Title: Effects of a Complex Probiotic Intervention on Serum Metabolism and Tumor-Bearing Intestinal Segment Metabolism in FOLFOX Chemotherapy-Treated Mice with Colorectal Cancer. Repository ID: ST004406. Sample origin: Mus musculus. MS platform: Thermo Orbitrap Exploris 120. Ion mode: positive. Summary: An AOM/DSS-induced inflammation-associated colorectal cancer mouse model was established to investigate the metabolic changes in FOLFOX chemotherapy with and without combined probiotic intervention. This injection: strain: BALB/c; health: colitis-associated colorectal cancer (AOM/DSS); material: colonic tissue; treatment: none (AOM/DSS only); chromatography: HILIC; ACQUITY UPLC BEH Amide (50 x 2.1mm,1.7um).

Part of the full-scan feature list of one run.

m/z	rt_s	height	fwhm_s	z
148.060	288	7.1e5	35	-
115.086	288	3.1e5	33	-
546.806	290	1.1e6	3	2
364.873	290	5.0e5	3	3
189.135	291	2.6e6	17	1
176.116	291	2.4e6	11	1
133.097	291	1.4e6	22	-
561.285	291	7.1e5	4	2
157.080	291	6.5e5	30	-
205.154	291	3.3e5	12	-
319.161	291	3.3e5	10	-
174.124	291	3.1e5	4	-
130.086	291	2.4e6	9	1
84.081	291	8.7e5	11	-
169.094	291	4.2e5	11	-
157.108	291	3.7e5	11	-
301.152	292	3.1e6	3	1
704.841	292	4.4e5	5	2
325.160	293	1.1e6	5	1
364.203	293	1.0e6	3	2
272.171	293	4.6e5	9	1
550.963	293	4.4e5	3	3
478.786	293	3.6e5	3	2
185.116	295	8.5e5	9	-
514.292	295	7.7e5	4	2
434.741	295	5.2e5	3	2
666.838	295	3.3e5	5	2
491.762	296	8.3e5	3	2
444.207	297	3.3e5	14	1
280.661	297	3.3e5	3	-
427.733	297	4.9e5	4	2
385.717	297	3.5e5	4	2
161.128	298	3.0e6	5	1
260.148	298	1.8e6	3	2
230.635	298	5.5e5	3	-
110.071	298	5.4e5	31	-
233.642	298	5.2e5	5	2
484.754	298	4.7e5	3	2
341.218	298	4.2e5	9	1
144.102	298	3.3e5	4	-
